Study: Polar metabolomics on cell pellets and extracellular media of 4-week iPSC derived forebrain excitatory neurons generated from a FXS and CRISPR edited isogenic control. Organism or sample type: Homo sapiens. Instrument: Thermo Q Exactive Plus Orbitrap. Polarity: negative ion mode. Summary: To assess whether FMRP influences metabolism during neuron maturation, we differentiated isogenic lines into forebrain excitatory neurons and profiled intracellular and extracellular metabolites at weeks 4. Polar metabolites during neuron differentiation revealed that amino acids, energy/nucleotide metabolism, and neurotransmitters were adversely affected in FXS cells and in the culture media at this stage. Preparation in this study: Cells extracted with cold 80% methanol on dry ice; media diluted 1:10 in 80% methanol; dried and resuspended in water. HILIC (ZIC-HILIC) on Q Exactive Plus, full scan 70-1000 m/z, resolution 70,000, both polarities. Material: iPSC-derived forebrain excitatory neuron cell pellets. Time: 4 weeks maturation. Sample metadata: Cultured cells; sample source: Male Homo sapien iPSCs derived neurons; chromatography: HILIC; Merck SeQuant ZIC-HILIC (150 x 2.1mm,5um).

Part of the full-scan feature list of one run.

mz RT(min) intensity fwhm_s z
101.023 13.56 5.6e5 6 -
154.946 13.60 4.3e5 154 -
91.029 13.65 3.1e5 6 -
96.968 13.77 5.9e5 128 -
136.051 13.77 2.1e5 10 -
131.035 13.77 2.0e5 9 -
140.965 13.97 1.2e5 202 -
123.066 13.99 8.0e4 12 -
162.066 14.04 6.9e5 15 -
186.078 14.04 6.8e5 15 -
189.078 14.04 6.7e5 15 -
147.067 14.04 6.6e5 15 1
187.062 14.04 6.2e5 15 -
160.051 14.04 5.6e5 15 -
119.024 14.04 5.5e5 15 -
172.062 14.04 5.3e5 15 -
144.056 14.04 5.3e5 15 -
173.046 14.04 5.1e5 15 -
146.035 14.04 5.1e5 15 -
202.073 14.04 5.0e5 15 -
177.077 14.04 4.7e5 15 -
198.078 14.04 4.6e5 15 -
116.024 14.04 4.4e5 15 -
164.046 14.04 4.3e5 15 -
146.071 14.04 4.1e5 16 -
216.089 14.04 3.8e5 15 -
201.078 14.04 3.7e5 15 -
173.083 14.04 3.6e5 15 -
190.073 14.04 3.4e5 15 -
214.073 14.04 3.4e5 15 -
166.061 14.04 3.4e5 15 -
139.050 14.04 3.3e5 16 -
174.067 14.04 3.2e5 15 -
178.061 14.04 3.1e5 15 -
108.056 14.04 3.0e5 36 -
191.057 14.04 2.9e5 15 -
210.078 14.04 2.9e5 15 -
205.073 14.04 2.9e5 15 -
158.035 14.04 2.7e5 15 -
89.013 14.04 2.7e5 15 -
185.083 14.04 2.5e5 15 -
183.067 14.04 2.5e5 15 -
199.062 14.04 2.5e5 15 -
196.062 14.04 2.4e5 15 -
161.082 14.04 2.4e5 10 -
156.056 14.04 2.4e5 19 -
200.057 14.04 2.4e5 15 -
176.046 14.04 2.3e5 15 -
151.050 14.04 2.3e5 17 -
159.030 14.04 2.2e5 15 -
200.094 14.04 2.1e5 15 -
135.067 14.04 2.1e5 36 -
119.060 14.04 2.1e5 35 -
204.089 14.04 2.1e5 15 -
213.089 14.04 2.1e5 10 -
212.094 14.04 2.0e5 15 -
174.078 14.04 2.0e5 15 -
164.082 14.04 2.0e5 15 -
96.055 14.04 2.0e5 39 -
142.040 14.04 1.9e5 15 -
169.051 14.04 1.9e5 15 -
217.073 14.04 1.9e5 10 -
203.057 14.04 1.8e5 15 -
149.035 14.04 1.8e5 15 -
155.035 14.04 1.8e5 15 -
232.084 14.04 1.8e5 10 -
158.072 14.04 1.8e5 16 -
115.029 14.04 1.7e5 13 -
177.041 14.04 1.7e5 13 -
213.078 14.04 1.7e5 15 -
241.084 14.04 1.7e5 13 -
176.057 14.04 1.7e5 15 -
118.004 14.04 1.7e5 10 -
218.068 14.04 1.6e5 15 -
237.089 14.04 1.6e5 9 1
162.030 14.04 1.6e5 15 -
244.084 14.04 1.5e5 7 -
219.088 14.04 1.5e5 13 -
211.073 14.04 1.5e5 15 -
212.057 14.04 1.5e5 13 -
143.035 14.04 1.5e5 10 -
144.019 14.04 1.5e5 9 -
180.077 14.04 1.5e5 15 -
229.084 14.04 1.5e5 14 -
240.089 14.04 1.4e5 13 -
190.062 14.04 1.4e5 15 -
242.105 14.04 1.4e5 14 -
215.094 14.04 1.3e5 15 -
117.045 14.04 1.3e5 15 -
182.047 14.04 1.3e5 15 -
246.100 14.04 1.2e5 10 -
220.084 14.04 1.2e5 8 -
224.094 14.04 1.2e5 12 -
201.089 14.04 1.1e5 13 -
178.073 14.04 1.1e5 13 -
267.100 14.04 1.1e5 14 1
174.041 14.04 1.1e5 13 -
153.030 14.04 1.1e5 15 -
146.046 14.04 1.1e5 13 -
186.067 14.04 1.1e5 16 -
188.082 14.04 1.0e5 13 -
126.019 14.04 1.0e5 39 -
259.095 14.04 9.9e4 7 -
215.057 14.04 9.6e4 13 -
269.116 14.04 9.6e4 14 1
218.104 14.04 9.5e4 15 -
282.111 14.04 9.5e4 12 1
256.084 14.04 9.4e4 6 -
197.083 14.04 9.3e4 16 -
137.071 14.04 8.9e4 15 -
188.046 14.04 8.8e4 12 -
168.041 14.04 8.8e4 9 -
258.100 14.04 8.6e4 14 -
242.068 14.04 8.4e4 8 -
197.058 14.04 8.3e4 12 -
206.068 14.04 8.2e4 13 -
149.082 14.04 8.1e4 10 -
234.100 14.04 8.1e4 12 -
238.074 14.04 8.1e4 6 -
229.073 14.04 8.0e4 13 -
180.041 14.04 8.0e4 12 -
228.089 14.05 2.8e5 10 1
255.100 14.05 1.7e5 10 1
226.073 14.05 1.6e5 13 1
239.105 14.05 1.3e5 12 -
230.068 14.05 1.2e5 14 -
231.089 14.05 9.5e4 6 -
227.105 14.05 8.3e4 9 -
82.040 14.07 7.1e5 44 -
149.046 14.07 6.4e5 15 -
125.035 14.07 6.2e5 15 -
137.035 14.07 5.4e5 15 -
111.019 14.07 5.1e5 15 -
97.039 14.07 4.7e5 42 -
138.066 14.07 4.5e5 15 -
152.046 14.07 4.0e5 15 -
111.055 14.07 3.8e5 47 -
150.030 14.07 3.6e5 15 -
123.019 14.07 3.6e5 15 -
135.055 14.07 3.5e5 15 -
94.029 14.07 3.5e5 47 -
184.062 14.07 3.5e5 15 -
94.003 14.07 3.2e5 10 -
113.034 14.07 3.2e5 15 -
188.057 14.07 3.1e5 15 -
120.019 14.07 3.1e5 15 -
158.046 14.07 3.1e5 15 -
96.008 14.07 3.1e5 15 -
135.030 14.07 3.0e5 15 -
134.071 14.07 3.0e5 15 -
117.020 14.07 3.0e5 15 -
140.046 14.07 2.9e5 15 -
138.030 14.07 2.8e5 15 -
193.072 14.07 2.8e5 38 -
160.062 14.07 2.6e5 13 -
114.018 14.07 2.5e5 44 -
147.030 14.07 2.4e5 15 -
225.089 14.07 2.3e5 14 -
98.035 14.07 2.1e5 15 -
104.024 14.07 2.1e5 10 -
203.093 14.07 2.0e5 15 -
151.062 14.07 2.0e5 15 -
127.050 14.07 2.0e5 19 -
165.077 14.07 2.0e5 15 -
84.019 14.07 2.0e5 7 -
135.019 14.07 1.9e5 15 -
137.046 14.07 1.9e5 15 -
172.051 14.07 1.9e5 13 -
162.078 14.07 1.9e5 28 -
191.093 14.07 1.9e5 15 -
76.987 14.07 1.8e5 7 -
199.073 14.07 1.7e5 15 -
76.003 14.07 1.6e5 13 -
176.082 14.07 1.5e5 16 -
100.003 14.07 1.3e5 47 -
123.030 14.07 1.3e5 15 -
170.046 14.07 1.3e5 15 -
115.014 14.07 1.3e5 7 -
79.029 14.07 1.2e5 13 -
97.003 14.07 1.2e5 13 -
207.088 14.07 1.2e5 16 -
141.066 14.07 1.2e5 47 -
188.094 14.07 1.1e5 15 -
182.056 14.07 1.1e5 9 -
119.035 14.07 1.1e5 10 -
167.057 14.07 1.0e5 28 -
94.040 14.07 1.0e5 15 -
194.057 14.07 9.9e4 9 -
164.057 14.07 9.9e4 12 -
215.068 14.07 9.8e4 12 -
139.014 14.07 8.4e4 9 -
72.992 14.07 8.0e4 32 -
121.028 14.09 4.3e5 132 -
143.035 14.16 1.2e5 6 -
95.060 14.16 1.0e5 45 -
224.916 14.19 1.0e5 139 -
74.992 14.24 2.1e5 99 -
76.003 14.31 1.7e5 12 -
84.019 14.31 1.4e5 10 -
176.065 14.31 9.5e4 9 -
